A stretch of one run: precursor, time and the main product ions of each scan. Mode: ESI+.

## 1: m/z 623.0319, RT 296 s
125.966 46
269.923 57
287.935 49
289.931 79
290.916 47
291.927 49
311.937 47
329.948 46
331.944 175
333.940 51
349.956 40
351.952 107
353.946 53
373.956 43
393.963 266
395.959 56
413.971 175
415.966 156
455.983 228
457.979 62
475.989 248
477.985 408
540.004 1000
541.007 100
558.014 330
623.031 964

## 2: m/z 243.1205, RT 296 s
70.032 44
98.030 101
98.947 1000
103.025 80
116.960 283
120.054 248
134.972 84
154.051 133
172.093 53

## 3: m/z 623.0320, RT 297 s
125.966 45
269.923 46
287.936 53
289.931 86
290.917 59
291.927 58
309.940 44
311.936 41
331.944 152
333.940 41
351.951 107
353.947 62
373.957 54
393.964 280
395.960 48
413.971 174
415.966 153
455.983 202
457.980 64
475.990 265
477.986 382
478.984 44
540.004 1000
541.008 109
558.014 331
559.018 42
623.032 933

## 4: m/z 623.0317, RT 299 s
125.966 44
269.924 54
274.921 47
287.935 49
289.931 97
290.916 48
291.926 44
292.911 41
311.936 43
329.949 48
331.944 150
333.940 53
349.956 44
351.951 99
353.947 56
373.957 57
393.964 250
395.958 52
413.971 186
415.965 134
455.982 215
457.978 79
475.989 277
477.985 410
478.983 47
540.004 1000
541.005 111
558.015 362
559.017 41
623.032 936

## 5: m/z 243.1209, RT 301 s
70.034 58
98.033 67
98.946 1000
103.026 87
116.958 264
120.055 221
124.062 70
132.936 54
134.974 152
154.051 231

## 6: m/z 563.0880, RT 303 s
563.087 1000

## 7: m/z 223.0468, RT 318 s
73.014 80
151.001 55
169.014 105
190.982 651
191.982 83
192.980 62
196.956 94
207.014 533
208.015 103
208.994 1000
209.994 132
210.988 72
214.969 50

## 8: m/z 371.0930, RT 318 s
73.013 259
91.027 78
149.022 148
151.002 44
167.033 99
169.013 70
225.028 84
250.954 52
265.004 67
266.987 441
267.986 87
268.966 329
281.037 149
283.017 129
284.023 54
284.998 1000
285.998 158
286.995 72
299.051 386
300.052 105
301.047 53
303.006 78

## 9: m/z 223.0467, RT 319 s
73.014 68
151.001 53
169.013 113
189.003 41
190.982 708
191.981 82
192.980 66
196.956 57
207.014 602
208.015 104
208.994 1000
209.994 102
210.994 90
214.968 68

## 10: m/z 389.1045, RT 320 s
149.022 94
167.034 94
207.014 249
223.047 358
224.048 56
225.027 1000
226.027 174
227.022 104
281.038 127
283.019 62
299.050 310
300.051 75
301.049 49

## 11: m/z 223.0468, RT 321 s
73.014 125
130.976 47
132.989 56
149.022 44
151.001 160
162.951 68
169.013 138
190.982 738
191.981 91
192.975 72
194.976 46
196.958 107
207.014 579
208.014 85
208.993 1000
209.993 155
210.991 132
214.969 58

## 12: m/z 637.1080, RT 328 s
214.954 49
333.064 51
621.153 83
622.154 59
637.108 1000

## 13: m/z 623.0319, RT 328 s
269.923 59
287.935 41
289.931 80
290.916 41
291.927 51
329.948 53
331.944 138
333.940 44
351.950 106
353.947 46
373.957 54
393.964 258
395.959 56
413.971 160
415.966 158
455.983 207
457.980 65
475.990 224
477.985 354
478.982 45
540.004 1000
541.008 104
558.015 311
623.031 919

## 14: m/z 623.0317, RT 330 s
269.925 46
287.935 53
289.932 76
290.915 52
291.927 58
309.940 45
329.948 48
331.943 143
333.939 43
351.950 102
352.936 44
353.947 45
373.956 43
393.963 225
395.960 52
413.971 165
415.964 121
455.983 199
457.979 73
475.990 250
477.986 366
478.983 41
540.004 1000
541.006 106
558.015 298
623.031 877

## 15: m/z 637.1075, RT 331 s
225.027 37
621.156 37
635.140 49
637.107 1000

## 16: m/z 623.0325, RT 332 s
269.922 70
287.935 51
289.931 88
290.915 47
291.928 47
311.935 43
329.946 41
331.944 147
333.941 50
351.951 92
353.946 48
373.957 42
393.963 257
395.960 47
413.971 165
415.966 137
455.983 239
457.978 66
475.989 248
477.985 380
478.983 44
540.004 1000
541.005 95
558.014 327
623.032 903

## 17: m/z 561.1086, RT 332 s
343.214 23
357.060 21
559.135 36
561.107 1000

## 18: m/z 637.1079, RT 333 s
184.056 50
637.107 1000

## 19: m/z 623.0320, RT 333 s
245.921 46
269.924 55
274.919 40
287.934 53
289.932 73
290.915 60
311.937 45
329.948 48
331.944 138
333.940 44
351.951 95
353.945 55
373.956 42
393.964 258
395.960 41
413.972 145
415.967 147
455.983 214
457.980 68
475.990 232
477.985 382
478.981 47
540.004 1000
541.008 102
558.014 353
623.032 953

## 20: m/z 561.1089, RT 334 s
223.044 20
411.084 21
413.088 18
559.129 36
559.519 21
561.108 1000

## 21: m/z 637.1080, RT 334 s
637.107 1000

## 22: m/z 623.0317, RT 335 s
125.965 55
269.924 53
287.936 46
289.931 89
290.915 54
329.947 45
331.944 125
349.955 44
351.951 96
353.947 58
373.957 50
393.963 256
395.960 44
413.970 163
415.965 148
455.983 204
457.979 71
475.990 235
477.985 381
478.983 47
540.004 1000
541.006 105
558.015 342
623.032 954

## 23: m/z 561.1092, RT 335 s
128.927 20
357.057 24
559.125 69
561.110 1000

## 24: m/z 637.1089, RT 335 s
149.023 32
228.966 27
254.968 20
519.259 30
619.108 27
635.140 20
635.309 19
637.108 1000

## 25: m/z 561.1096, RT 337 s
80.915 25
357.057 19
412.092 23
519.259 36
543.096 20
559.128 79
559.283 18
561.110 1000

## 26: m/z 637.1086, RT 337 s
167.033 34
228.968 40
519.265 62
595.191 41
637.108 1000

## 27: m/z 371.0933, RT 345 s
73.014 152
91.028 88
149.020 77
151.001 86
167.035 133
169.013 58
225.025 67
250.953 63
265.001 64
266.986 432
267.984 82
268.965 389
269.965 74
281.037 164
282.044 47
283.020 145
284.997 1000
285.997 228
286.996 122
299.051 557
300.053 85
301.044 58
303.010 107
355.058 63

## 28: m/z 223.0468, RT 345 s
151.001 42
169.013 110
180.958 43
190.981 628
191.983 59
196.956 73
207.014 649
208.016 92
208.994 1000
209.994 125
210.992 67
214.969 66

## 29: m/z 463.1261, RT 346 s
73.014 41
149.022 78
167.034 78
207.014 227
208.015 45
223.047 599
224.048 113
225.027 953
226.027 206
227.023 99
266.985 70
281.038 362
282.039 106
283.021 94
284.997 153
299.050 1000
300.051 284
301.048 156
355.061 88

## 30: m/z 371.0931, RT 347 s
73.015 219
91.027 117
149.022 106
167.035 87
225.026 57
250.956 67
265.006 75
266.986 467
267.986 82
268.966 320
269.969 58
270.961 46
281.039 103
283.018 103
284.998 1000
285.998 157
286.994 128
299.051 407
300.049 82
303.008 51
355.061 67

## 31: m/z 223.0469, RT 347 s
73.014 52
151.001 46
164.963 41
169.014 89
190.982 625
191.983 71
192.979 48
196.956 58
207.014 515
208.014 79
208.994 1000
209.994 111
210.990 76
214.967 52

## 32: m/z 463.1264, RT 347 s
149.022 81
167.034 77
207.015 239
208.015 50
223.047 591
224.048 120
225.026 969
226.027 218
227.023 107
265.006 42
266.985 72
281.038 359
282.039 100
283.021 104
284.997 153
297.070 43
299.050 1000
300.051 296
301.048 148
355.061 90

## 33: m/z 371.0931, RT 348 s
73.014 208
91.027 61
149.022 84
167.035 104
225.026 82
250.951 61
265.006 85
266.985 438
267.987 118
268.965 347
269.965 173
270.964 59
281.038 157
282.040 40
283.021 110
284.019 49
284.997 1000
285.998 164
286.995 174
299.050 426
300.050 69
301.050 43
303.008 103
355.061 72

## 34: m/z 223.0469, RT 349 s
73.014 57
132.990 60
151.001 93
169.013 88
190.982 678
191.982 95
192.981 44
196.956 77
207.014 607
208.016 78
208.994 1000
209.995 106
210.991 59
214.969 41

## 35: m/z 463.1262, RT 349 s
149.022 73
167.034 73
207.015 229
208.015 51
223.047 555
224.048 124
225.027 1000
226.027 217
227.022 108
266.985 74
281.038 345
282.039 98
283.020 105
284.998 144
299.050 995
300.051 269
301.048 146
355.061 77

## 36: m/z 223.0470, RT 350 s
151.006 64
190.982 345
191.982 58
196.953 61
207.015 466
208.995 1000
209.992 67

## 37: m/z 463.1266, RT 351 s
149.021 65
167.034 74
207.014 228
208.015 41
223.047 568
224.048 120
225.027 1000
226.028 177
227.023 87
266.985 65
281.039 258
282.037 66
283.016 88
284.999 131
299.049 883
300.050 269
301.047 106
355.061 69

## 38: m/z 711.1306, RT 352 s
200.931 25
519.276 32
709.141 39
711.132 1000

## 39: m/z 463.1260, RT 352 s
73.014 43
149.022 95
167.033 50
207.014 214
209.003 40
223.047 681
224.046 91
225.027 852
226.028 173
227.024 57
265.003 53
266.988 57
281.037 271
282.040 60
283.023 67
284.019 62
284.997 145
285.997 88
297.069 63
299.050 1000
300.053 210
301.049 197
355.060 84
359.017 42
461.284 73

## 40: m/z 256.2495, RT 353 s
88.045 130
97.034 31
102.063 161
116.079 51
256.249 1000

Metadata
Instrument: impact HD
Run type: pooled QC
Study: Human Skin Microbiome Isolates
